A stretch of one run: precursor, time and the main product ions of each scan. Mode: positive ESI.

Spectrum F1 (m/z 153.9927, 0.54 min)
78.9808:16, 79.0210:70
93.0036:22, 97.0075:100
101.0140:26, 102.0122:32
104.9647:12, 115.9799:12
116.9082:13, 118.0170:13
125.0019:24, 126.9798:13
130.9369:21, 133.9985:14
140.9798:13, 141.0125:28
142.0190:13, 142.9774:14

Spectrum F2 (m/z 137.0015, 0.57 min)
77.9810:8, 78.0114:6
78.9789:6, 80.0118:6
86.0033:35, 86.9925:94
87.9293:5, 87.9949:11
95.0092:85, 95.9987:100
97.0010:22, 104.0151:43
116.0057:21, 125.0106:14

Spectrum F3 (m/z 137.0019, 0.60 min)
76.9981:10, 77.9874:26
80.0130:7, 86.0029:39
86.9922:98, 87.9266:5
87.9911:7, 91.9890:4
95.0090:100, 95.9988:70
96.9985:20, 99.0027:6
100.9885:8, 104.0143:49
105.0087:6, 116.0036:6
118.9976:6, 125.0119:5

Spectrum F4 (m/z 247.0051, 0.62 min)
90.9050:18, 125.0001:21
140.9966:9, 143.0115:44
143.9825:29, 153.8927:17
159.0076:100, 168.9169:35
168.9907:35, 169.9992:6
170.8993:4, 171.9051:37
171.9786:12, 173.9059:7
186.9279:40, 187.0021:65
189.9153:13, 204.9415:9

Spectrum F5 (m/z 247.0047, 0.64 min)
90.9028:11, 99.0060:7
108.9111:6, 109.9771:11
125.0003:13, 125.9736:10
126.9237:6, 140.9946:20
143.0123:47, 143.9838:45
144.9346:6, 153.8936:14
159.0065:100, 168.9173:9
168.9928:26, 171.9049:24
186.9277:40, 187.0015:87

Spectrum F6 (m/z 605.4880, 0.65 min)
137.9216:12, 152.9472:56
154.9425:7, 155.9327:27
170.9583:100, 171.9604:9
188.9687:20, 247.9319:10
319.9369:8, 489.4821:7
536.4646:7, 545.4904:63
545.9879:16, 546.4852:7
546.9869:11, 565.9642:9
575.4886:23, 575.9911:11

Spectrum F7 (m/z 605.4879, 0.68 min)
123.9882:7, 137.9218:14
152.9472:48, 155.9351:23
170.9576:100, 171.9610:12
172.9594:7, 173.9407:9
188.9699:17, 247.9313:11
321.9307:8, 536.4916:12
545.4908:68, 545.9890:16
546.4894:9, 566.4975:9
575.4913:18, 575.9935:8

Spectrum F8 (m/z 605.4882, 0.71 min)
123.9926:10, 137.9220:11
150.9528:9, 152.9474:61
153.9349:6, 155.9338:6
170.9577:100, 173.9457:17
188.9675:30, 247.9330:17
489.4832:8, 527.9529:7
545.4908:58, 545.9839:18
546.4936:8, 565.9660:10
575.4836:17, 575.9950:6

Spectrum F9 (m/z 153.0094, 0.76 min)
78.9949:30, 79.0217:15
90.9435:7, 97.0074:100
101.0139:43, 104.9952:25
106.9722:6, 108.9913:22
109.0104:13, 110.0215:19
118.0166:20, 119.9599:7
120.9887:8, 123.0068:27
132.0109:9, 140.9832:26
141.0159:25, 141.9880:18

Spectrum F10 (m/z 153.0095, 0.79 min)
78.9964:46, 79.0202:15
88.9797:12, 92.9792:13
97.0074:100, 101.0158:39
106.9733:12, 110.0172:15
115.0203:10, 120.9910:10
122.9713:19, 123.0041:24
127.0009:9, 132.0174:11
139.0023:17, 140.9803:49
141.0153:44, 141.9882:16

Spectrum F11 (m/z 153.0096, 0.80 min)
74.9292:10, 78.9957:51
79.0211:20, 88.9928:10
90.9817:12, 97.0075:100
100.9965:18, 101.0134:30
108.9880:10, 110.0194:34
114.0044:11, 118.0162:19
122.9676:11, 123.0080:52
138.9953:18, 140.9827:21
141.0179:45, 141.9873:14

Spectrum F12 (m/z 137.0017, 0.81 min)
77.9862:27, 78.0117:4
86.0026:5, 86.9929:61
95.0088:100, 95.9981:48
97.0077:7, 102.9497:4
104.0138:31, 108.9974:5
116.0056:25, 118.9477:5
125.0111:5

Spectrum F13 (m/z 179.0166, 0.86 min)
88.0014:5, 97.0057:15
99.0035:4, 101.0023:81
119.0153:6, 120.9397:5
124.9644:6, 134.9580:13
138.9639:5, 140.0116:52
140.9966:5, 142.9750:28
143.9828:13, 152.9626:15
156.9675:6, 159.0078:100
168.9615:8, 174.9827:8

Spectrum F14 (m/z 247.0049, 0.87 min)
90.9046:9, 108.9129:8
109.9747:6, 124.9297:6
125.0014:32, 140.9951:13
143.0110:35, 143.9843:31
150.9535:4, 153.8942:27
157.0107:4, 159.0069:100
168.9181:21, 168.9910:36
171.9021:25, 186.9283:40
187.0013:58, 189.9146:14

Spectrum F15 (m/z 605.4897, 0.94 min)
137.9213:14, 150.9499:6
152.9465:53, 155.9346:23
170.9579:89, 173.9462:7
188.9712:19, 247.9320:13
489.4720:8, 489.9812:7
536.4915:10, 544.4962:6
545.4902:100, 545.9605:9
546.4905:15, 565.9545:8
575.4967:14, 575.9872:10

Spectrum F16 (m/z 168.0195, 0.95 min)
84.9590:12, 88.0069:15
90.9472:14, 91.9856:26
96.0254:13, 99.0115:20
100.0006:28, 100.9919:31
101.0081:56, 101.9976:100
102.9955:15, 108.0168:78
109.0053:35, 110.0119:18
120.9827:19, 138.0189:91
138.9906:25, 139.0164:12

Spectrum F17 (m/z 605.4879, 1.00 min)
137.9233:7, 150.9488:8
152.9475:33, 155.9361:19
168.9613:10, 170.9573:100
173.9432:9, 188.9680:15
189.9765:6, 488.4768:7
527.4789:13, 536.4937:8
545.4916:70, 545.9913:37
546.4852:12, 566.4885:24
567.5772:7, 575.4880:27

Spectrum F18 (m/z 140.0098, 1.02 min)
78.9538:25, 78.9974:76
79.0217:24, 80.9890:19
90.9896:16, 94.9710:20
97.0063:97, 99.0031:100
106.9934:19, 109.0107:19
110.0072:41, 110.9866:20
115.0072:23, 122.9872:16
124.9657:89, 124.9917:22
125.9712:37, 128.9869:18

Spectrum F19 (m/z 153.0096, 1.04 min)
78.9968:55, 79.0186:9
88.9922:9, 90.9791:19
97.0074:100, 99.0095:7
101.0134:33, 104.9953:22
108.9908:24, 109.1231:10
110.0189:14, 118.0145:28
122.9690:21, 123.0089:39
127.0001:16, 140.9771:8
141.0148:45, 141.9878:17

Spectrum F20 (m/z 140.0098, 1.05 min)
76.9676:20, 78.9942:24
80.9921:18, 97.0070:100
99.0025:85, 101.9938:36
110.0058:16, 117.0187:19
120.0231:9, 122.9543:21
124.9680:46, 125.0006:23
125.9762:12, 127.9559:24

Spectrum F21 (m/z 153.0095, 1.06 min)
78.9965:37, 79.0234:16
90.9448:10, 97.0056:100
101.0133:22, 104.9948:12
109.0126:36, 110.0181:35
118.0187:16, 120.9894:15
122.9772:10, 123.0067:26
124.9889:9, 125.0031:10
132.0136:9, 140.9822:76
141.0154:37, 141.9885:9

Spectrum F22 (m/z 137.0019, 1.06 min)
76.9897:6, 77.9870:25
80.0095:6, 81.9751:9
86.0056:55, 86.9926:81
87.9233:6, 95.0095:100
95.9988:61, 97.0103:18
99.0042:5, 101.9980:5
104.0107:53, 107.0028:6
109.9892:5, 116.0074:13
119.0394:4, 120.0027:5

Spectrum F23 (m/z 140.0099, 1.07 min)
78.9955:47, 90.9812:11
93.9760:12, 97.0069:100
99.0037:74, 106.1302:13
108.9896:15, 109.0115:15
110.0095:20, 111.9946:12
115.0165:26, 117.0145:15
119.0115:15, 123.9795:9
124.9656:24, 124.9863:19
127.0103:21, 134.9080:11

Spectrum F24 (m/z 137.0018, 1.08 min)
76.9992:4, 77.9875:47
85.9238:5, 86.0033:23
86.9203:5, 86.9725:5
86.9909:27, 87.9302:6
95.0086:100, 95.9984:62
96.9954:5, 97.0097:9
97.9980:4, 102.9533:8
104.0157:30, 108.0120:4
116.0056:16

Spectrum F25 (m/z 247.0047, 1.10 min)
85.9203:6, 90.9010:9
123.0075:6, 125.0013:18
126.9269:6, 140.9945:18
143.0128:39, 143.9830:33
153.8937:26, 157.0116:6
159.0076:100, 168.9195:17
168.9907:19, 171.9048:37
186.9274:36, 187.0024:53
189.9146:18, 204.9413:6

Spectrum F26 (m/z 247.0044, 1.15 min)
90.9040:7, 97.0047:7
108.9125:6, 109.9754:11
125.0011:21, 125.9737:11
140.9962:17, 143.0127:52
143.9832:34, 153.8938:34
159.0067:100, 166.9964:6
168.9162:41, 168.9909:38
171.9036:34, 186.9271:61
187.0040:67, 189.9167:10

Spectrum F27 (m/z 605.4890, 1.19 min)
137.9198:9, 152.8946:5
152.9489:42, 155.9338:20
168.9629:6, 170.9579:67
188.9664:12, 247.9335:10
453.9433:6, 489.4842:7
527.4821:7, 536.4812:7
545.4900:100, 545.9911:17
546.4847:7, 565.9692:7
575.4827:17, 576.0010:8

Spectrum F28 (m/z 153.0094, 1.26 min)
78.9959:44, 80.0062:9
88.9955:22, 90.9481:10
90.9822:18, 97.0085:100
101.0161:29, 108.9896:21
109.0110:14, 110.0215:29
115.0199:13, 118.0166:26
122.9706:10, 123.0097:39
123.9797:12, 140.9786:29
141.0166:26, 141.9891:26

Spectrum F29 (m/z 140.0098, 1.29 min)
78.9854:9, 78.9975:21
85.9771:14, 96.9919:19
97.0076:100, 99.0022:40
106.9556:10, 108.9690:5
110.0091:14, 115.0182:8
122.9680:16, 124.9646:17
124.9971:6, 127.9456:9
133.0879:14

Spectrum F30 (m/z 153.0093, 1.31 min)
78.9943:22, 90.9460:10
90.9777:15, 97.0075:100
100.9957:7, 101.0123:45
104.9962:22, 107.0138:8
107.9808:7, 108.9769:8
109.0112:24, 110.0185:33
132.0178:8, 138.9988:15
140.9795:8, 141.0154:33
141.9868:10, 143.9860:8

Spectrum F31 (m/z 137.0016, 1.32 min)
76.9966:7, 77.9861:22
78.9990:13, 82.8973:8
83.0162:8, 86.0051:49
86.9922:77, 87.9292:17
95.0092:98, 95.9982:100
97.0021:12, 104.0147:11
105.9403:9, 107.9884:8
108.0117:7, 116.0047:26
118.9472:9, 125.0098:26

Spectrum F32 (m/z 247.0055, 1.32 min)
90.9041:22, 125.0022:6
125.9716:13, 140.9957:20
143.0122:33, 143.9819:20
153.8928:18, 157.0114:5
159.0073:100, 166.9960:5
168.9173:22, 168.9892:18
171.9052:36, 171.9810:8
186.9289:40, 187.0021:47
189.9120:12, 204.9421:7

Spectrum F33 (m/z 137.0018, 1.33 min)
75.0112:5, 77.9866:32
78.0329:5, 86.0030:40
86.9919:69, 87.0294:5
87.9611:5, 87.9949:11
90.9453:5, 95.0089:100
95.9987:69, 96.9858:10
97.0035:18, 104.0152:42
105.9358:5, 108.9585:5
109.9850:6, 116.0043:12

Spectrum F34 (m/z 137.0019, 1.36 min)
77.9869:22, 83.0166:4
86.0037:35, 86.9926:79
87.9322:7, 87.9886:7
95.0089:100, 95.9988:78
96.9953:5, 102.9564:4
104.0142:37, 105.0083:6
106.9970:8, 116.0051:14
116.9955:7, 118.9547:5

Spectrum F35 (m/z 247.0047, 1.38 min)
90.9026:38, 97.0056:10
110.9068:8, 125.0037:34
127.9851:10, 140.9959:46
142.9901:9, 143.0130:71
143.9858:68, 153.8936:39
159.0059:100, 168.9177:41
168.9937:39, 171.9044:32
186.9287:64, 187.0022:99
189.9149:22, 204.9458:8

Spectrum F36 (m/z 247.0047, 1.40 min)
90.9020:13, 97.0272:5
97.0995:5, 125.0013:37
140.9963:27, 143.0122:48
143.9829:32, 153.8933:20
156.0119:5, 157.0108:7
159.0069:100, 168.9175:27
168.9907:41, 171.9041:44
185.0073:8, 186.9274:57
187.0006:54, 189.9174:14

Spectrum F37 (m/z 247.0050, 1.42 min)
90.9020:9, 108.9162:8
109.9743:5, 125.0003:14
140.9519:4, 140.9968:29
143.0108:51, 143.9851:28
153.8956:19, 159.0066:100
168.0082:5, 168.9191:12
168.9921:28, 171.9030:55
186.9283:44, 187.0027:74
189.9168:10, 204.9394:6

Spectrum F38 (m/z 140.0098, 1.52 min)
78.9953:53, 79.0206:63
88.9778:16, 90.9824:54
97.0057:100, 99.0010:28
101.9961:44, 104.9586:27
106.9553:29, 110.0495:12
117.0131:25, 120.0231:32
120.9904:19, 122.9696:24
124.9652:19, 127.9683:24

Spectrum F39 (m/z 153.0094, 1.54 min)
78.9952:33, 90.9484:10
90.9764:7, 97.0068:100
104.9591:6, 104.9959:18
108.9918:15, 109.0103:10
110.0196:16, 118.0154:8
122.9674:6, 123.0081:7
124.9855:6, 139.0051:6
140.9591:5, 140.9782:19
141.0157:41, 141.9877:10

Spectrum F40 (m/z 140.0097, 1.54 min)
78.9968:30, 97.0076:100
97.9996:17, 99.0020:49
100.0077:12, 106.9890:19
118.9997:15, 122.9667:33
123.0009:12, 124.9612:26
124.9871:9, 125.0068:17

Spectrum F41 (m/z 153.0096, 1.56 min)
78.9953:26, 79.0197:17
88.9957:10, 90.9773:9
97.0075:100, 99.8811:10
101.0144:10, 104.9956:17
108.9925:16, 110.0169:11
118.0160:14, 123.0085:43
123.1297:8, 127.0007:8
132.0161:27, 140.9809:33
141.0173:41, 141.9898:13

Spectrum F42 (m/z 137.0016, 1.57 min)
72.9877:5, 77.0027:8
77.9854:26, 78.0152:5
79.0207:6, 86.0029:27
86.9918:70, 89.0085:6
95.0098:94, 95.9993:100
102.9529:10, 104.0131:52
105.0046:7, 108.9598:6
116.0049:8, 118.9992:7
121.9320:6, 125.0171:10

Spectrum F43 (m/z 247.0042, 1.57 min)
78.9965:7, 90.9026:24
108.9112:10, 125.0018:25
125.9718:11, 126.9246:7
140.9968:34, 143.0117:56
143.9832:67, 153.8934:36
155.8911:7, 159.0063:100
168.9187:27, 168.9923:59
171.9043:45, 185.0059:8
186.9286:71, 187.0042:67

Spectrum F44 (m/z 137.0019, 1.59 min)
70.9792:4, 73.9779:5
76.9893:6, 77.9868:14
78.9967:16, 86.0037:20
86.9927:90, 95.0094:100
95.9989:89, 97.0076:8
102.9949:5, 104.0137:28
105.0033:6, 108.9976:5
116.0058:4, 120.9653:4

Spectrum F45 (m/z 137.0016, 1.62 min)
70.9997:6, 77.9832:7
78.9950:6, 86.0044:15
86.9612:5, 86.9921:100
87.9895:7, 92.9077:5
95.0089:45, 95.9992:43
100.9834:8, 104.0127:60
107.0915:5, 116.0067:17
125.0138:4

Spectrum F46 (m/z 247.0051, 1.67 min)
90.9044:46, 99.0036:7
109.9761:6, 125.0011:37
125.9722:5, 140.9963:28
143.0120:41, 143.9832:31
151.9028:5, 153.8941:36
159.0068:100, 168.9165:15
168.9912:43, 171.9057:51
186.9262:54, 187.0027:96
189.9168:17, 204.9374:8

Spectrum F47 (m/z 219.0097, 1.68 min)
78.9976:5, 90.9761:7
99.0054:4, 122.9887:10
125.9765:9, 129.9331:5
140.9955:19, 143.9306:9
143.9844:48, 144.0707:7
152.9688:8, 158.0117:4
158.9507:10, 159.0068:100
176.9733:5, 196.9595:9
219.0077:9

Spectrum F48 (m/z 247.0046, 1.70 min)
90.9044:22, 125.0024:22
140.9968:18, 143.0116:25
143.9849:29, 153.8930:21
159.0077:100, 168.9163:27
168.9912:23, 171.9047:16
186.9271:45, 187.0022:61
189.9172:24, 204.9403:8

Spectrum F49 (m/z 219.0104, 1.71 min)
97.0074:5, 98.9997:4
122.9750:6, 129.0110:5
140.9948:22, 141.9854:4
143.9813:27, 158.0676:5
158.9537:6, 159.0074:100
160.9788:5, 219.0095:15

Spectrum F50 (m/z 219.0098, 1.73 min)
90.9878:4, 97.0074:5
122.9898:6, 125.9738:12
140.9949:12, 142.0835:5
143.9296:5, 143.9830:64
145.9823:12, 158.9545:12
159.0072:100, 175.9912:5
217.0150:4, 219.0100:16

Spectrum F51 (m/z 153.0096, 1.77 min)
78.9939:24, 79.0183:14
88.9927:10, 90.9801:9
92.9900:6, 97.0070:100
101.0147:30, 104.9940:11
109.0117:11, 110.0184:10
118.0165:37, 123.0100:38
132.0163:11, 138.9981:13
140.9623:9, 140.9811:29
141.0168:50, 141.9875:15

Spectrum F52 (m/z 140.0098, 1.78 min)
76.9617:13, 78.9958:17
90.9684:11, 92.9756:10
97.0082:100, 99.0024:55
109.9696:10, 110.0111:29
116.9974:8, 118.9906:6
120.0306:15, 122.9689:10
124.9646:49, 124.9946:10
125.9699:12, 132.9715:9

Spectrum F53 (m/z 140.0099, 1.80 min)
78.9960:36, 80.9925:18
85.1044:15, 88.9918:9
90.9886:25, 97.0040:100
99.0030:84, 104.9649:19
109.9823:13, 110.0093:15
113.0185:4, 117.0000:17
118.9901:23, 122.9883:9
124.9648:34, 125.9716:13
127.9764:12

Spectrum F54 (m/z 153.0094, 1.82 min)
74.9304:5, 78.9969:34
79.0235:7, 90.9487:10
97.0073:100, 101.0154:17
104.9541:6, 104.9948:21
108.9911:5, 109.0083:6
110.0192:11, 115.9205:5
123.0103:10, 123.9766:7
139.0036:5, 140.9782:26
141.0163:22, 141.9862:12

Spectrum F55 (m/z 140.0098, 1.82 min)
78.9957:19, 79.0156:7
80.0462:9, 80.9918:16
97.0080:100, 98.9793:12
99.0035:48, 101.0085:7
101.9910:9, 106.9613:15
106.9883:5, 115.0225:7
118.9846:9, 119.9933:11
120.9753:9, 122.9748:8
124.9639:26, 125.9706:8

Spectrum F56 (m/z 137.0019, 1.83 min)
74.0103:4, 77.9901:15
78.9911:8, 80.0080:5
86.0028:35, 86.9919:37
95.0093:100, 95.9983:53
102.9540:7, 104.0148:41
116.0046:9, 120.9565:6
125.0097:11

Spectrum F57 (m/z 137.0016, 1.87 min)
76.9963:5, 77.9862:24
86.0037:33, 86.9926:84
87.9970:11, 95.0091:96
95.9988:100, 97.0022:9
104.0136:48, 107.9889:4
116.0054:23

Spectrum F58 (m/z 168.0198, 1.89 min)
78.0122:8, 87.0204:9
91.9866:18, 93.9882:11
100.0005:100, 101.0020:56
101.9981:52, 102.9681:11
108.0173:82, 109.0062:40
110.0077:18, 111.0053:19
112.0060:11, 119.0185:12
120.9784:16, 138.0186:78
139.9926:8, 153.9964:7

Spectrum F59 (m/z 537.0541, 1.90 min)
134.9557:24, 147.0453:4
150.9524:9, 152.9679:27
158.9728:6, 168.9607:8
234.9903:15, 244.9908:5
252.9969:14, 294.9913:10
314.9983:20, 459.0417:7
477.0538:100, 478.0573:17
479.0487:4

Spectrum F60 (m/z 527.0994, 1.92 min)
143.0119:12, 159.0072:31
261.0561:24, 262.0602:4
287.0338:11, 305.0451:100
306.0444:12, 449.0851:4
467.0971:72, 468.1032:13

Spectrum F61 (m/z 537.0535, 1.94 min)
132.9581:4, 134.9573:26
147.0453:7, 150.9520:10
152.9673:28, 162.9708:4
168.9624:10, 176.9847:8
204.9632:5, 234.9877:15
252.9985:25, 271.0067:5
294.9923:8, 314.9991:26
459.0463:10, 477.0540:100
478.0557:16

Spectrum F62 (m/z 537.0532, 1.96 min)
134.9570:22, 147.0426:7
150.9509:7, 152.9665:33
158.9756:9, 162.9709:6
168.9603:8, 176.9843:5
204.9683:6, 226.9828:8
234.9895:22, 244.9940:8
252.9982:23, 294.9950:6
315.0008:26, 459.0481:7
477.0545:100, 478.0638:8

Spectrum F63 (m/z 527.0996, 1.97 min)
140.9954:5, 143.0122:13
159.0078:38, 183.0040:5
209.0249:5, 261.0546:44
262.0516:6, 287.0342:18
303.0513:5, 305.0435:100
306.0519:11, 383.0916:4
449.0946:7, 467.1014:59
468.1004:13, 469.0938:6

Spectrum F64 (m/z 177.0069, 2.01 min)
86.0030:34, 87.0008:5
87.9897:5, 95.0091:100
96.0049:28, 97.0032:9
97.9947:5, 104.0146:42
105.0132:15, 108.9958:9
116.0071:15, 117.0029:14
117.9992:7, 125.0122:8
126.0098:6, 147.0057:10

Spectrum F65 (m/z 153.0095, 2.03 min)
78.9949:16, 79.0206:9
90.9797:6, 97.0083:100
101.0145:13, 104.9942:12
105.9910:10, 106.9722:10
109.0106:6, 118.0156:29
120.9947:13, 122.9701:14
123.0092:10, 123.9728:6
126.9996:7, 140.9793:12
141.0152:10, 150.9497:7

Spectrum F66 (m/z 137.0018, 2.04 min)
76.9995:12, 77.9869:31
78.9920:5, 79.0218:4
86.0023:22, 86.9917:50
87.9902:11, 95.0091:100
95.9982:38, 97.0051:6
99.0067:10, 102.9543:10
104.0130:45, 116.0066:23
118.9979:5, 125.0071:4

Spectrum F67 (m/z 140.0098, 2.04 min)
78.9968:75, 79.0192:12
79.9853:17, 80.9973:22
97.0083:100, 97.9974:19
98.9790:26, 99.0043:58
108.9515:17, 109.0116:12
110.0096:13, 115.0161:15
120.9898:11, 124.9643:67
125.0010:16, 126.9951:20
127.9566:14, 128.9419:14

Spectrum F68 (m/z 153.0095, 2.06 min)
78.9977:22, 79.0172:20
82.9835:11, 97.0078:100
101.0101:21, 104.9932:15
108.9926:25, 110.0214:38
112.9881:10, 118.0177:21
123.0095:61, 124.9871:11
125.0599:10, 132.0161:17
139.0647:13, 140.9772:25
141.0166:19, 141.9878:30

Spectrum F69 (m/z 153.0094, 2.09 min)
78.9960:66, 79.0191:12
90.9489:12, 97.0068:100
101.0087:23, 104.9928:36
106.9730:11, 108.9846:14
109.0125:41, 109.9024:13
110.0203:23, 110.9417:9
118.0148:17, 123.0104:47
132.0117:12, 138.9966:8
141.0144:39, 141.9884:26

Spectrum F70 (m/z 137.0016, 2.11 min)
69.9901:6, 76.9837:6
76.9990:9, 77.9878:39
80.0124:5, 86.0041:19
86.9914:88, 88.0039:6
95.0085:100, 95.9987:100
102.9564:8, 104.0124:25
107.0021:4, 107.9883:5
108.0120:5, 116.0036:9
116.9923:6, 126.0115:4

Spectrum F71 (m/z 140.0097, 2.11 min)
76.9644:14, 78.9935:33
90.9865:38, 93.9778:13
97.0073:100, 99.0040:64
99.0495:16, 101.9946:23
106.9519:11, 107.9620:11
109.9746:13, 117.0163:13
118.9917:11, 119.0492:15
122.9684:13, 123.9764:18
124.9651:32, 125.0026:27

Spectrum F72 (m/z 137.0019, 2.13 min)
77.0022:5, 77.9887:23
86.0029:22, 86.9926:100
95.0091:97, 95.9981:91
97.0048:15, 104.0140:72
108.0114:5, 116.0052:19

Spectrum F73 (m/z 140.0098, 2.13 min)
76.9596:11, 78.9948:41
80.9908:31, 81.0148:11
97.0086:100, 97.0485:16
99.0042:24, 110.0093:39
113.0191:5, 116.9858:12
117.0139:7, 118.9931:17
119.0130:14, 120.0261:10
123.9788:8, 124.9644:49
125.9708:10, 135.9513:9

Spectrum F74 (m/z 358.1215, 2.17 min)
83.0462:25, 91.0536:22
98.9753:81, 116.9873:23
133.0968:29, 134.9937:22
158.9977:35, 161.0969:28
177.0084:30, 179.1055:29
194.0450:26, 197.1168:100
214.0833:22, 219.0162:24
231.0171:26, 267.0431:31
280.1076:92, 309.0492:45

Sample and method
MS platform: Maxis II HD Bruker q-TOF
Preparation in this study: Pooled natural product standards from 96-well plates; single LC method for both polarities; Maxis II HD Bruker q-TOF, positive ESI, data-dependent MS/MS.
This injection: run type: standard
Dataset: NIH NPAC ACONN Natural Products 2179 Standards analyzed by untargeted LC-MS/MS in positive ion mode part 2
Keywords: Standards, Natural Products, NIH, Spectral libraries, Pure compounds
